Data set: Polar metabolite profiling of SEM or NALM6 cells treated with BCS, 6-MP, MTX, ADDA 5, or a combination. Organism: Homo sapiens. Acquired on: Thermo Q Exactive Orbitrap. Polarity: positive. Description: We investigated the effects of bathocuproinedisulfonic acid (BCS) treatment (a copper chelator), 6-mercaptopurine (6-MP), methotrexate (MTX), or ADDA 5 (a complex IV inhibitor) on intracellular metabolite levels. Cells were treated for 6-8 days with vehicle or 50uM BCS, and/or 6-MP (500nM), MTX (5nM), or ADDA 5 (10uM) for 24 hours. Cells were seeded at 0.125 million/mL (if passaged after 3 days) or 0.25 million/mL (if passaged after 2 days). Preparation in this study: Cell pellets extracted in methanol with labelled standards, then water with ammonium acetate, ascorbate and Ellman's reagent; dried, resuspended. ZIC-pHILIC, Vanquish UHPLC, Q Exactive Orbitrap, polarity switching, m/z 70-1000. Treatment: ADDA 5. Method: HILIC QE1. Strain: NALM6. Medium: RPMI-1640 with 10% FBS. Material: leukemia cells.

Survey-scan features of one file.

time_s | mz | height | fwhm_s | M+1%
367 | 248.112 | 6.3e5 | 16 | -
367 | 261.144 | 5.7e5 | 13 | -
367 | 214.032 | 5.5e5 | 14 | -
367 | 350.002 | 4.2e5 | 5 | -
367 | 271.092 | 3.3e5 | 14 | -
367 | 361.124 | 2.9e5 | 11 | -
367 | 116.075 | 2.8e5 | 29 | -
367 | 168.011 | 2.5e5 | 19 | -
367 | 184.006 | 2.3e5 | 8 | -
367 | 346.054 | 2.2e5 | 11 | -
367 | 273.071 | 1.7e5 | 13 | -
367 | 413.991 | 1.6e5 | 10 | -
367 | 176.128 | 1.6e5 | 8 | -
367 | 116.065 | 1.4e5 | 32 | -
369 | 328.063 | 5.3e5 | 14 | -
369 | 341.047 | 4.8e5 | 16 | -
369 | 277.102 | 4.5e5 | 16 | -
369 | 524.042 | 4.4e5 | 13 | 29
369 | 272.076 | 4.2e5 | 19 | -
369 | 289.055 | 3.9e5 | 22 | -
369 | 303.082 | 3.6e5 | 19 | -
369 | 201.087 | 3.6e5 | 34 | -
369 | 199.071 | 3.1e5 | 18 | -
369 | 186.039 | 2.9e5 | 16 | -
369 | 259.092 | 2.7e5 | 21 | -
369 | 187.107 | 2.7e5 | 16 | -
369 | 371.053 | 2.6e5 | 14 | -
369 | 256.081 | 2.5e5 | 91 | -
369 | 302.086 | 2.4e5 | 19 | -
369 | 379.004 | 2.4e5 | 13 | -
369 | 786.163 | 2.1e5 | 13 | -
369 | 217.118 | 2.0e5 | 16 | -
369 | 344.108 | 1.9e5 | 13 | -
369 | 367.005 | 1.6e5 | 13 | -
369 | 411.049 | 1.6e5 | 10 | -
369 | 188.091 | 1.6e5 | 16 | -
369 | 377.118 | 1.5e5 | 18 | -
369 | 176.091 | 1.5e5 | 18 | -
369 | 434.128 | 1.4e5 | 8 | -
369 | 388.087 | 1.4e5 | 16 | -
369 | 315.081 | 1.4e5 | 32 | -
369 | 195.076 | 1.3e5 | 76 | -
369 | 509.031 | 1.3e5 | 13 | -
369 | 331.063 | 1.2e5 | 14 | -
369 | 317.097 | 1.2e5 | 40 | -
369 | 244.093 | 1.1e5 | 11 | -
369 | 216.050 | 9.8e4 | 16 | -
369 | 199.144 | 8.6e4 | 74 | -
369 | 116.103 | 8.5e4 | 27 | -
370 | 219.097 | 6.1e5 | 18 | -
370 | 542.959 | 3.0e5 | 13 | -
370 | 228.050 | 2.8e5 | 18 | -
370 | 384.151 | 2.5e5 | 14 | -
370 | 241.081 | 1.7e5 | 21 | -
370 | 344.058 | 1.6e5 | 19 | -
370 | 284.076 | 1.3e5 | 16 | -
370 | 348.129 | 1.1e5 | 6 | -
370 | 121.039 | 9.8e4 | 11 | -
370 | 151.050 | 9.3e4 | 13 | -
370 | 404.118 | 8.5e4 | 13 | -
370 | 165.066 | 8.4e4 | 43 | -
370 | 778.515 | 7.3e4 | 24 | -
372 | 201.050 | 3.2e5 | 27 | -
372 | 430.090 | 3.0e5 | 16 | -
372 | 196.060 | 2.0e5 | 27 | -
372 | 183.028 | 1.6e5 | 18 | -
372 | 435.206 | 1.3e5 | 13 | -
373 | 263.061 | 1.5e5 | 11 | -
373 | 116.078 | 8.9e4 | 27 | -
373 | 273.108 | 8.0e4 | 18 | -
375 | 88.112 | 5.5e5 | 35 | -
375 | 321.129 | 5.1e5 | 19 | -
375 | 444.149 | 4.2e5 | 16 | -
375 | 142.095 | 4.0e5 | 18 | -
375 | 382.134 | 3.7e5 | 18 | -
375 | 118.065 | 2.2e5 | 29 | -
375 | 156.065 | 2.2e5 | 34 | -
375 | 299.087 | 1.7e5 | 43 | -
375 | 227.066 | 1.4e5 | 35 | -
375 | 173.044 | 1.1e5 | 11 | -
375 | 218.085 | 1.1e5 | 11 | -
377 | 127.076 | 6.1e5 | 21 | -
377 | 187.071 | 5.7e5 | 21 | -
377 | 415.080 | 5.4e5 | 27 | 18
377 | 174.076 | 5.2e5 | 43 | -
377 | 173.055 | 5.1e5 | 74 | -
377 | 296.097 | 4.5e5 | 47 | -
377 | 379.143 | 3.2e5 | 14 | -
377 | 144.096 | 3.0e5 | 16 | -
377 | 127.050 | 2.8e5 | 58 | -
377 | 212.055 | 2.5e5 | 31 | -
377 | 230.113 | 2.3e5 | 21 | -
377 | 301.053 | 2.0e5 | 29 | -
377 | 190.107 | 1.9e5 | 68 | -
377 | 158.064 | 1.8e5 | 14 | -
377 | 212.102 | 1.8e5 | 21 | -
377 | 329.097 | 1.7e5 | 42 | -
377 | 319.113 | 1.7e5 | 26 | -
377 | 124.096 | 1.6e5 | 29 | -
377 | 692.011 | 1.5e5 | 11 | -
